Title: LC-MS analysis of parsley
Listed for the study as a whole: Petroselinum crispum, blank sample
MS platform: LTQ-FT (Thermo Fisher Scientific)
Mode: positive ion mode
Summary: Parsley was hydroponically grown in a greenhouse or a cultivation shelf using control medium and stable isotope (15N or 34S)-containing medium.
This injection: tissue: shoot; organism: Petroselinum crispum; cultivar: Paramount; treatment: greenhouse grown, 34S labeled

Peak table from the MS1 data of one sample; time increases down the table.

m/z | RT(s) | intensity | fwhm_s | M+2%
778.6420 | 649 | 5.0e4 | 13 | 61
753.6343 | 649 | 4.9e4 | 13 | -
837.5958 | 649 | 4.6e4 | 13 | 41
585.7110 | 649 | 4.1e4 | 13 | -
668.6741 | 649 | 3.9e4 | 13 | -
862.6031 | 649 | 3.8e4 | 13 | 92
752.6354 | 649 | 3.6e4 | 11 | -
703.6669 | 649 | 3.4e4 | 11 | -
619.7050 | 649 | 3.3e4 | 13 | -
1048.4987 | 649 | 3.2e4 | 13 | 38
546.7279 | 649 | 3.1e4 | 13 | -
612.7171 | 649 | 3.0e4 | 15 | -
661.6859 | 649 | 3.0e4 | 13 | -
584.7121 | 649 | 2.9e4 | 13 | -
630.6892 | 649 | 2.7e4 | 13 | -
921.5572 | 649 | 2.7e4 | 11 | 31
798.6120 | 649 | 2.6e4 | 13 | -
871.5890 | 649 | 2.6e4 | 9 | 33
1046.5005 | 649 | 2.6e4 | 13 | -
946.5650 | 649 | 2.6e4 | 13 | 85
581.5704 | 649 | 2.5e4 | 19 | -
660.6867 | 649 | 2.5e4 | 13 | -
702.6675 | 649 | 2.4e4 | 13 | -
618.7060 | 649 | 2.4e4 | 11 | -
526.1822 | 649 | 2.4e4 | 17 | -
787.6280 | 649 | 2.3e4 | 11 | -
528.7557 | 649 | 2.2e4 | 15 | -
829.6081 | 649 | 2.2e4 | 13 | -
836.5977 | 649 | 2.2e4 | 13 | -
613.8791 | 649 | 2.1e4 | 13 | -
754.6335 | 651 | 4.3e4 | 11 | -
882.5730 | 651 | 3.3e4 | 11 | -
714.6504 | 651 | 3.3e4 | 13 | -
581.5829 | 653 | 2.6e4 | 17 | -
526.1962 | 653 | 2.5e4 | 15 | -
650.0020 | 653 | 2.4e4 | 10 | -
756.6113 | 653 | 2.2e4 | 6 | -
613.8921 | 653 | 2.2e4 | 10 | -
972.4901 | 655 | 2.9e4 | 18 | -
786.5951 | 655 | 2.5e4 | 20 | -
464.7264 | 657 | 5.6e4 | 16 | -
548.6881 | 657 | 5.2e4 | 16 | -
592.6654 | 657 | 2.7e4 | 14 | -
726.5597 | 659 | 6.2e4 | 10 | -
558.6362 | 659 | 5.9e4 | 8 | -
642.5980 | 659 | 5.8e4 | 8 | -
380.7650 | 659 | 5.6e4 | 14 | -
556.6403 | 659 | 5.5e4 | 10 | -
468.7203 | 659 | 5.3e4 | 14 | -
810.5211 | 659 | 5.3e4 | 12 | -
724.5634 | 659 | 4.8e4 | 12 | -
296.8036 | 659 | 4.7e4 | 12 | -
640.6015 | 659 | 4.1e4 | 10 | -
384.7588 | 659 | 3.9e4 | 14 | -
472.6785 | 659 | 3.7e4 | 8 | -
214.8382 | 659 | 3.6e4 | 12 | -
808.5249 | 659 | 3.4e4 | 12 | -
894.4822 | 659 | 3.2e4 | 12 | -
978.4450 | 659 | 2.9e4 | 12 | -
728.5568 | 659 | 2.8e4 | 12 | -
474.6739 | 659 | 2.7e4 | 10 | -
560.6340 | 659 | 2.6e4 | 10 | -
434.7228 | 659 | 2.6e4 | 8 | -
644.5955 | 659 | 2.4e4 | 10 | -
680.6031 | 659 | 2.3e4 | 10 | -
812.5189 | 659 | 2.3e4 | 10 | -
638.6219 | 659 | 2.1e4 | 10 | -
676.6265 | 661 | 2.4e4 | 14 | -
618.6712 | 661 | 2.3e4 | 14 | -
450.7482 | 661 | 2.2e4 | 12 | -
718.6069 | 663 | 1.1e5 | 18 | 56
802.5683 | 663 | 8.4e4 | 18 | 69
632.6497 | 663 | 4.9e4 | 16 | -
970.4919 | 663 | 3.9e4 | 18 | -
716.6108 | 663 | 3.8e4 | 16 | -
581.6181 | 663 | 3.2e4 | 6 | -
526.2273 | 663 | 3.0e4 | 8 | -
702.6332 | 663 | 2.8e4 | 18 | -
870.5562 | 663 | 2.7e4 | 18 | -
800.5735 | 663 | 2.6e4 | 18 | -
613.9297 | 663 | 2.4e4 | 8 | -
480.4686 | 663 | 2.4e4 | 6 | -
886.5300 | 665 | 5.6e4 | 18 | -
631.6687 | 665 | 4.2e4 | 12 | -
715.6301 | 665 | 4.1e4 | 10 | -
888.5281 | 665 | 3.9e4 | 18 | -
630.6696 | 665 | 3.8e4 | 12 | -
672.6503 | 665 | 3.0e4 | 10 | -
1056.4527 | 665 | 2.8e4 | 10 | -
757.6106 | 665 | 2.8e4 | 11 | -
841.5709 | 665 | 2.8e4 | 10 | -
1054.4541 | 665 | 2.6e4 | 18 | -
673.6495 | 665 | 2.5e4 | 10 | -
650.0322 | 669 | 4.1e4 | 37 | -
690.6573 | 669 | 2.9e4 | 39 | -
480.4634 | 669 | 2.7e4 | 19 | -
552.5354 | 669 | 2.2e4 | 33 | -
168.9294 | 671 | 2.6e4 | 32 | -
336.9488 | 671 | 2.4e4 | 11 | -
786.6288 | 671 | 2.4e4 | 11 | -
